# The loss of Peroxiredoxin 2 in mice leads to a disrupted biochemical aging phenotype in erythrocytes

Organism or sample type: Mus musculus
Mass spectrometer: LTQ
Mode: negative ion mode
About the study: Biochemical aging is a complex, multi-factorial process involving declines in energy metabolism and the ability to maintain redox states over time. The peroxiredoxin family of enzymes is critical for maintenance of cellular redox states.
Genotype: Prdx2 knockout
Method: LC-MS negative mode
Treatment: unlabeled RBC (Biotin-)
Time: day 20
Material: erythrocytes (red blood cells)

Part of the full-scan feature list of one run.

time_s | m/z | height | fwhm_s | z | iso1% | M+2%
389 | 532.3 | 1.1e3 | 4 | - | - | -
389 | 397.6 | 2.2e3 | 3 | - | - | -
389 | 517.9 | 1.2e3 | 3 | - | - | -
389 | 373.5 | 9.9e2 | 3 | - | - | -
390 | 363.0 | 2.1e3 | 2 | - | - | -
391 | 418.5 | 1.5e3 | 3 | - | - | -
391 | 369.3 | 1.2e3 | 3 | - | - | -
391 | 447.9 | 1.1e3 | 4 | - | - | -
391 | 451.6 | 1.1e3 | 5 | - | - | -
391 | 431.1 | 1.1e3 | 3 | - | - | -
391 | 310.6 | 1.2e3 | 10 | - | - | -
391 | 340.9 | 1.2e3 | 4 | - | - | -
391 | 444.4 | 1.0e3 | 7 | - | - | -
391 | 498.2 | 1.0e3 | 4 | - | - | -
392 | 388.7 | 1.5e3 | 3 | - | - | -
392 | 555.3 | 1.1e3 | 4 | - | - | -
392 | 461.1 | 1.0e3 | 3 | - | - | -
392 | 507.8 | 1.0e3 | 2 | - | - | -
392 | 458.8 | 9.9e2 | 4 | - | - | -
392 | 437.8 | 9.7e2 | 2 | - | - | -
393 | 328.6 | 1.7e3 | 12 | - | - | -
393 | 288.1 | 1.8e3 | 4 | - | - | -
393 | 372.6 | 1.6e3 | 8 | - | - | -
393 | 348.7 | 1.4e3 | 11 | - | - | -
394 | 363.3 | 6.0e3 | 7 | - | - | -
394 | 260.0 | 2.2e3 | 7 | - | - | -
394 | 312.4 | 1.5e3 | 12 | - | - | -
394 | 411.8 | 1.3e3 | 3 | - | - | -
394 | 296.3 | 1.1e3 | 9 | - | - | -
394 | 194.2 | 4.1e3 | 17 | - | - | -
394 | 379.7 | 2.7e3 | 11 | - | - | -
394 | 338.8 | 1.8e3 | 4 | - | - | -
394 | 329.8 | 1.7e3 | 2 | - | - | -
394 | 276.0 | 1.4e3 | 8 | - | - | -
394 | 262.7 | 1.4e3 | 2 | - | - | -
394 | 373.0 | 1.4e3 | 8 | - | - | -
394 | 375.9 | 1.1e3 | 2 | - | - | -
395 | 373.6 | 1.6e3 | 3 | - | - | -
395 | 502.6 | 1.5e3 | 4 | - | - | -
395 | 380.3 | 1.2e3 | 3 | - | - | -
395 | 268.4 | 1.2e3 | 3 | - | - | -
395 | 484.8 | 1.1e3 | 5 | - | - | -
395 | 546.4 | 1.0e3 | 9 | - | - | -
395 | 367.4 | 9.9e2 | 2 | - | - | -
395 | 351.2 | 4.9e3 | 8 | - | - | -
395 | 409.7 | 1.5e3 | 1 | - | - | -
395 | 502.0 | 1.4e3 | 2 | - | - | -
395 | 418.2 | 1.3e3 | 2 | - | - | -
395 | 476.4 | 9.9e2 | 2 | - | - | -
396 | 514.7 | 1.1e3 | 2 | - | - | -
396 | 342.5 | 1.1e3 | 5 | - | - | -
396 | 289.1 | 1.0e3 | 7 | - | - | -
396 | 287.2 | 4.7e3 | 8 | - | - | -
396 | 378.9 | 1.7e3 | 7 | - | - | -
396 | 302.9 | 1.4e3 | 4 | - | - | -
396 | 394.4 | 9.7e2 | 4 | - | - | -
396 | 266.5 | 1.8e3 | 8 | - | - | -
396 | 280.4 | 1.7e3 | 7 | - | - | -
396 | 238.1 | 1.2e3 | 8 | - | - | -
397 | 302.2 | 2.0e3 | 4 | - | - | -
397 | 344.7 | 1.4e3 | 3 | - | - | -
397 | 380.9 | 1.1e3 | 2 | - | - | -
397 | 313.4 | 1.4e3 | 4 | - | - | -
397 | 327.3 | 1.3e3 | 7 | - | - | -
397 | 378.0 | 1.1e3 | 4 | - | - | -
398 | 242.4 | 2.1e3 | 5 | - | - | -
398 | 380.0 | 1.6e3 | 9 | - | - | -
398 | 325.5 | 9.7e2 | 4 | - | - | -
398 | 120.3 | 5.2e3 | 7 | - | - | -
398 | 313.0 | 1.9e3 | 4 | - | - | -
398 | 350.0 | 1.5e3 | 5 | - | - | -
399 | 374.3 | 9.8e2 | 8 | - | - | -
399 | 100.3 | 5.8e3 | 2 | - | - | -
399 | 212.2 | 4.0e3 | 10 | - | - | -
399 | 273.0 | 2.5e3 | 8 | - | - | -
399 | 322.8 | 1.3e3 | 2 | - | - | -
399 | 291.0 | 1.1e3 | 4 | - | - | -
400 | 246.0 | 6.8e3 | 14 | - | - | -
400 | 130.1 | 4.7e3 | 27 | - | - | -
400 | 274.7 | 4.0e3 | 4 | - | - | -
400 | 352.2 | 1.2e3 | 5 | - | - | -
400 | 306.8 | 9.9e2 | 2 | - | - | -
401 | 307.4 | 1.2e3 | 3 | - | - | -
401 | 111.3 | 3.2e3 | 5 | - | - | -
401 | 272.3 | 1.6e3 | 7 | - | - | -
402 | 313.8 | 1.8e3 | 5 | - | - | -
402 | 314.7 | 2.3e3 | 2 | - | - | -
403 | 315.2 | 1.8e3 | 7 | - | - | -
403 | 332.6 | 1.2e3 | 6 | - | - | -
403 | 226.2 | 2.0e3 | 2 | - | - | -
403 | 379.4 | 1.6e3 | 10 | - | - | -
404 | 258.3 | 1.3e3 | 5 | - | - | -
404 | 373.4 | 1.3e3 | 6 | - | - | -
404 | 309.3 | 1.2e3 | 6 | - | - | -
404 | 303.2 | 1.2e3 | 5 | - | - | -
405 | 226.3 | 1.6e3 | 9 | - | - | -
406 | 274.2 | 1.8e3 | 14 | - | - | -
407 | 272.5 | 1.3e3 | 5 | - | - | -
408 | 302.6 | 1.4e3 | 8 | - | - | -
408 | 352.2 | 1.2e3 | 4 | - | - | -
